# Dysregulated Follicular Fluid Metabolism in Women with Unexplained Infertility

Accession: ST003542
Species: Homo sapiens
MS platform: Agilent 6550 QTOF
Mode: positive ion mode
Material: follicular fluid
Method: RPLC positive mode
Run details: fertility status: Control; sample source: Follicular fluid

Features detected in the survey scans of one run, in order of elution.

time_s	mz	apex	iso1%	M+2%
858	818.5952	6.9e3	-	-
858	754.5303	2.0e3	-	-
858	859.5891	1.9e3	-	-
861	857.5746	2.0e3	-	-
861	778.5316	1.4e3	-	-
866	830.5565	1.0e4	-	-
866	860.6029	2.9e3	-	-
866	246.2390	2.2e3	-	-
866	326.2181	1.9e3	-	-
866	428.2490	1.5e3	-	-
866	292.2077	1.3e3	-	-
870	311.2283	1.4e4	-	-
870	767.5680	1.3e4	-	-
870	732.5442	7.0e3	-	-
870	774.5902	5.5e3	-	-
870	896.4606	2.4e3	60	-
870	202.1769	1.5e3	-	-
873	792.5798	1.4e4	-	-
873	828.5411	7.4e3	51	-
873	856.5713	4.1e3	-	-
873	863.5051	3.0e3	-	-
873	776.5804	1.4e3	-	-
877	839.5032	4.2e3	-	-
877	910.5281	2.4e3	59	-
877	376.2278	2.1e3	-	-
881	840.5084	5.7e3	46	-
881	920.4649	1.8e3	-	-
886	735.5632	1.1e4	-	-
886	926.5024	2.9e3	-	-
886	888.5152	2.2e3	57	-
886	352.2291	1.9e3	-	-
886	286.2121	1.3e3	-	-
889	805.5453	1.2e4	-	-
889	838.4997	8.1e3	-	-
889	793.5828	7.1e3	-	-
889	312.2313	3.3e3	-	-
889	886.5098	2.2e3	-	-
889	885.5279	1.8e3	-	-
889	949.4937	1.3e3	-	-
889	865.6372	1.3e3	-	-
889	858.4948	1.2e3	-	-
893	833.5763	1.4e4	-	-
893	892.5361	3.2e3	55	-
893	509.4968	2.8e3	-	-
893	842.5149	2.5e3	58	-
893	764.5914	2.4e3	-	-
893	817.6349	2.4e3	-	-
893	932.6085	2.3e3	70	-
893	706.5264	2.2e3	-	-
893	931.5114	2.1e3	63	-
893	982.4446	1.5e3	-	-
893	903.5062	1.5e3	-	-
893	182.1868	1.4e3	-	-
893	863.6221	1.4e3	-	-
893	911.5308	1.3e3	-	-
893	716.5409	1.3e3	-	-
893	569.5662	1.3e3	-	-
893	545.4528	1.2e3	-	-
897	790.5636	5.2e3	-	-
897	864.5111	5.1e3	-	-
897	819.5983	3.7e3	-	-
897	924.4909	3.5e3	74	-
897	710.5088	2.7e3	-	-
897	927.5166	2.3e3	-	-
897	899.4822	2.3e3	-	-
897	951.5091	1.6e3	-	-
897	797.5206	1.6e3	-	-
897	842.6466	1.5e3	-	-
897	642.5920	1.4e3	-	-
897	870.5399	1.4e3	-	-
897	279.2019	1.4e3	-	-
897	907.5221	1.2e3	-	-
900	297.2118	7.7e3	-	-
900	327.2017	5.7e3	-	-
900	868.5339	3.7e3	-	-
900	733.5475	3.2e3	-	-
900	898.4653	2.4e3	-	-
905	736.5660	3.2e3	-	-
905	928.5232	2.5e3	62	-
905	820.5178	1.9e3	-	-
905	948.4888	1.9e3	-	-
905	848.5397	1.8e3	-	-
905	952.5186	1.7e3	-	-
905	822.5288	1.7e3	-	-
905	878.5085	1.4e3	-	-
905	834.4902	1.4e3	-	-
908	900.4917	3.2e3	66	-
908	822.4549	2.5e3	-	-
912	891.5316	2.6e3	-	-
912	902.5048	2.3e3	-	-
912	922.4714	2.0e3	-	-
912	721.5824	1.9e3	-	-
912	869.5362	1.8e3	-	-
912	884.5093	1.7e3	-	-
912	854.5613	1.6e3	-	-
912	775.6329	1.6e3	-	-
912	894.5395	1.5e3	-	-
916	866.5282	7.1e3	56	-
916	774.5910	5.7e3	49	-
916	858.5866	3.7e3	-	-
916	378.3521	2.1e3	-	-
916	950.4981	1.6e3	-	-
920	800.6066	3.6e3	-	-
923	297.1919	8.3e3	-	-
923	340.2353	2.2e3	-	-
923	290.2645	2.1e3	-	-
923	848.5228	1.6e3	-	-
923	844.5277	1.6e3	-	-
923	158.0944	1.3e3	-	-
928	372.2513	2.2e3	-	-
928	719.5681	1.9e3	-	-
931	773.5787	6.1e3	-	-
931	801.6092	2.1e3	-	-
931	846.5314	1.4e3	-	-
935	764.5861	3.0e3	-	-
935	824.5467	2.1e3	-	-
935	753.5747	1.7e3	-	-
935	223.1369	1.3e3	-	-
935	294.1568	1.1e3	-	-
939	421.2578	1.6e3	-	-
939	554.5528	1.3e3	-	-
939	965.4674	1.2e3	-	-
939	918.4738	1.2e3	-	-
944	539.5342	6.4e3	-	-
944	202.1769	1.6e3	-	-
944	392.3673	1.6e3	-	-
944	182.1868	1.4e3	-	-
944	111.0787	1.4e3	-	-
944	344.2744	1.3e3	-	-
944	778.5304	1.2e3	-	-
947	510.4291	2.9e3	-	-
947	839.6777	2.1e3	-	-
947	240.1768	2.0e3	-	-
947	309.3214	1.8e3	-	-
947	559.2868	1.5e3	-	-
947	497.4164	1.3e3	-	-
951	554.4545	2.0e3	-	-
951	274.2124	1.9e3	-	-
951	587.5393	1.6e3	-	-
951	142.9457	1.4e3	-	-
951	925.5534	1.2e3	-	-
955	331.2128	1.2e4	32	-
955	298.1984	5.1e3	32	-
955	594.5924	5.0e3	-	-
955	584.5915	3.8e3	-	-
955	634.3715	2.1e3	-	-
955	103.1294	2.0e3	-	-
955	923.4838	1.8e3	-	-
955	179.1399	1.8e3	-	-
955	897.4666	1.5e3	-	-
958	756.5444	1.1e4	47	-
958	127.0978	6.2e3	-	-
958	164.9272	5.2e3	-	-
958	284.2021	3.8e3	-	-
958	648.3867	2.7e3	-	-
958	129.0953	2.5e3	-	-
958	299.1360	1.6e3	-	-
963	730.5310	3.1e3	56	-
963	328.2063	2.6e3	-	-
963	210.1316	2.3e3	-	-
963	151.1091	2.1e3	-	-
963	313.1867	1.8e3	-	-
963	338.2197	1.6e3	-	-
963	532.3908	1.4e3	-	-
963	716.5413	1.3e3	-	-
967	708.5024	1.9e4	48	-
967	607.2567	5.7e3	-	-
967	420.2534	5.0e3	-	-
967	281.2907	4.9e3	-	-
967	838.6706	4.1e3	-	-
967	466.4029	3.8e3	-	-
967	422.3777	3.4e3	-	-
967	452.3880	3.2e3	-	-
967	480.4186	2.0e3	-	-
967	622.6148	1.5e3	-	-
967	706.4268	1.5e3	-	-
967	967.4662	1.3e3	-	-
967	543.3181	1.3e3	-	-
970	434.2688	1.1e4	-	-
970	596.5997	1.0e4	40	-
970	624.6312	8.1e3	42	-
970	328.2259	3.5e3	-	-
970	723.5258	2.2e3	-	-
970	652.6618	1.6e3	-	-
970	507.3312	1.6e3	-	-
974	638.6469	9.1e3	45	-
974	492.3100	6.4e3	29	-
974	429.3985	5.1e3	-	-
974	242.1252	3.1e3	-	-
974	436.3926	2.5e3	-	-
974	704.3217	2.2e3	-	-
974	450.3515	1.8e3	-	-
974	670.4298	1.4e3	-	-
974	193.1557	1.3e3	-	-
974	478.3820	1.3e3	-	-
974	848.7592	1.3e3	-	-
978	593.5898	1.1e4	-	-
978	108.0791	9.0e3	-	-
978	282.2753	7.4e3	29	-
978	558.2839	4.1e3	-	-
978	722.5085	2.5e3	-	-
978	128.1048	2.4e3	-	-
978	559.5090	2.1e3	-	-
978	308.2024	1.9e3	-	-
978	823.4589	1.4e3	-	-
978	595.5948	1.3e3	-	-
982	235.1291	5.3e3	-	-
982	261.1274	2.9e3	-	-
982	448.2988	2.8e3	-	-
982	165.1246	2.2e3	-	-
982	614.4755	2.2e3	-	-
982	174.1252	1.7e3	-	-
982	137.0938	1.7e3	-	-
982	413.2633	1.5e3	-	-
986	690.3059	3.5e3	-	-
986	482.3984	3.1e3	-	-
986	512.4090	2.2e3	-	-
986	199.9739	2.1e3	-	-
986	468.3839	2.0e3	-	-
986	329.1530	2.0e3	-	-
986	443.3292	1.9e3	-	-
986	186.0631	1.6e3	-	-
986	285.1275	1.4e3	-	-
986	875.7766	1.3e3	-	-
991	116.1052	5.9e3	-	-
991	249.1808	4.8e3	-	-
991	127.0215	4.0e3	-	-
991	544.4497	3.4e3	-	-
991	478.2947	3.1e3	-	-
991	217.1017	3.1e3	-	-
991	195.1201	2.9e3	-	-
991	435.2722	2.8e3	-	-
991	149.0936	2.6e3	-	-
991	832.4840	2.6e3	-	-
991	556.4349	2.4e3	-	-
991	177.0296	2.4e3	-	-
991	734.4016	2.3e3	-	-
991	209.1501	2.3e3	-	-
991	305.1526	2.2e3	-	-
991	397.1785	2.1e3	-	-
991	438.3715	2.1e3	-	-
991	834.4899	1.8e3	-	-
991	257.1856	1.8e3	-	-
991	639.2824	1.8e3	-	-
991	856.4822	1.7e3	-	-
991	547.3934	1.4e3	-	-
991	301.1372	1.3e3	-	-
991	678.4687	1.3e3	-	-
994	464.3670	1.9e4	28	-
994	663.4456	5.5e3	49	-
994	310.3062	5.1e3	-	-
994	384.3415	3.9e3	-	-
994	179.0684	3.7e3	-	-
994	526.4240	3.5e3	-	-
994	239.1453	3.1e3	-	-
994	485.3521	2.0e3	-	-
994	344.2030	2.0e3	-	-
994	646.3503	1.8e3	-	-
994	430.3999	1.8e3	-	-
994	692.3053	1.7e3	-	-
994	858.4931	1.6e3	-	-
994	929.4968	1.6e3	-	-
994	441.2917	1.4e3	-	-
994	903.5654	1.3e3	-	-
999	383.3940	1.8e4	25	-
999	356.2380	9.9e3	25	-
999	419.3094	9.9e3	29	-
999	311.1805	8.9e3	18	-
999	251.1237	8.2e3	-	-
999	209.1141	4.9e3	-	-
999	358.3262	4.5e3	-	-
999	149.0208	4.2e3	-	-
999	324.2117	4.1e3	-	-
999	296.1815	3.4e3	-	-
999	327.2954	3.1e3	-	-
999	284.2900	3.0e3	-	-
999	256.2593	3.0e3	-	-
999	108.0552	2.8e3	-	-
999	167.0680	2.7e3	-	-
999	279.1550	2.7e3	-	-
999	321.3108	2.7e3	-	-
999	194.9696	2.6e3	-	-
999	406.2374	2.4e3	-	-
999	237.1078	2.3e3	-	-
999	114.0893	2.3e3	-	-
999	848.4587	2.2e3	-	-
999	428.2485	2.0e3	-	-
999	278.1938	2.0e3	-	-
999	336.3208	2.0e3	-	-
999	237.1447	2.0e3	-	-
999	223.1296	1.9e3	-	-
999	283.1713	1.9e3	-	-
999	366.3674	1.9e3	-	-
999	850.4642	1.9e3	-	-
999	876.4836	1.9e3	-	-
999	312.3213	1.8e3	-	-
999	381.2000	1.8e3	-	-
999	400.2783	1.7e3	-	-
999	179.1034	1.7e3	-	-
999	390.2594	1.7e3	-	-
999	637.2976	1.6e3	-	-
999	253.0104	1.6e3	-	-
999	411.1935	1.5e3	-	-
999	136.9287	1.3e3	-	-
1001	475.2906	1.5e4	31	-
1001	627.5257	6.2e3	-	-
1001	774.6407	5.7e3	-	-
1001	534.3637	4.8e3	-	-
1001	909.5324	4.0e3	-	-
1001	362.2277	3.2e3	-	-
1001	790.6677	3.1e3	-	-
1001	790.5621	3.0e3	-	-
1001	408.3626	2.7e3	-	-
1001	364.3375	2.6e3	-	-
1001	193.1194	2.5e3	-	-
1001	235.1653	2.4e3	-	-
1001	293.1701	2.2e3	-	-
1001	538.3340	2.2e3	-	-
1001	860.5124	2.0e3	-	-
1001	830.7040	2.0e3	-	-
1001	135.0781	2.0e3	-	-
1001	583.3690	1.8e3	-	-
1001	255.1180	1.8e3	-	-
1001	105.0682	1.8e3	-	-
1001	442.3292	1.6e3	-	-
1001	426.3133	1.6e3	-	-
1001	233.1126	1.5e3	-	-
1001	295.1858	1.4e3	-	-
1006	757.6117	1.6e4	-	-
1006	729.5807	1.4e4	45	-
1006	717.5798	3.2e3	-	-
1006	727.5585	2.0e3	-	-
1006	719.5671	1.8e3	-	-
1010	675.5345	1.4e4	39	-
1010	725.5470	8.3e3	-	-
1010	966.4599	7.6e3	45	51
1010	689.5503	7.5e3	35	-
1010	964.4569	6.3e3	53	-
1010	992.4775	5.0e3	-	-
1010	990.4634	4.6e3	52	-
1010	988.4581	3.7e3	-	-
1010	994.4842	3.5e3	52	50
1010	608.4565	2.6e3	-	-
1010	909.4549	2.1e3	-	-
1010	371.2577	1.8e3	-	-
1010	673.5189	1.5e3	-	-
1013	184.0705	1.7e4	-	-
1013	550.3759	1.4e4	27	-
1013	552.3936	5.9e3	-	-
1013	538.3789	3.5e3	-	-
1013	594.4773	2.6e3	-	-
1013	911.4577	2.6e3	-	-
1013	828.4288	2.3e3	-	-
1013	316.2387	2.1e3	-	-
1013	538.4126	1.4e3	-	-
1018	478.3223	1.9e4	27	-
1018	482.3181	1.5e4	26	-
1018	267.6432	1.4e4	31	-
1018	730.2554	1.2e4	32	79
1018	534.2882	1.2e4	26	-
1018	572.3620	1.1e4	35	-
1018	566.3143	9.7e3	30	-
1018	706.2254	9.6e3	31	-
1018	570.2553	9.3e3	28	40
1018	506.3526	8.4e3	31	-
1018	576.2718	7.8e3	32	43
1018	613.2493	7.1e3	52	39
1018	515.3074	5.8e3	52	-
1018	580.2843	5.3e3	31	-
1018	611.2323	5.2e3	52	-
1018	281.6590	4.8e3	-	-
1018	296.6638	4.3e3	-	-
1018	279.6431	4.2e3	36	-
1018	502.3219	4.1e3	-	-
1018	562.3191	3.8e3	-	-
1018	504.3379	3.7e3	-	-
1018	536.3477	3.6e3	-	-
1018	508.3335	3.5e3	-	-
1018	598.2842	3.4e3	-	-
1018	459.2419	3.4e3	-	-
1018	752.2324	3.3e3	-	-
1018	280.6505	3.2e3	-	-
1018	604.2989	3.1e3	-	-
1018	734.2566	3.1e3	-	-
1018	297.1639	3.1e3	-	-
1018	112.9979	3.0e3	-	-
1018	540.3398	3.0e3	-	-
1018	634.2294	2.8e3	-	-
1018	596.2652	2.7e3	-	-
1018	600.2805	2.7e3	-	-
1018	590.3121	2.7e3	-	-
1018	633.2201	2.6e3	-	-
1018	991.6588	2.5e3	-	-
1018	594.2528	2.3e3	-	-
1018	630.2108	2.2e3	-	-
1018	195.0979	2.2e3	-	-
1018	667.2585	2.2e3	-	-
1018	516.3026	2.2e3	-	-
1018	616.2573	2.1e3	-	-
1018	635.2314	2.0e3	-	-
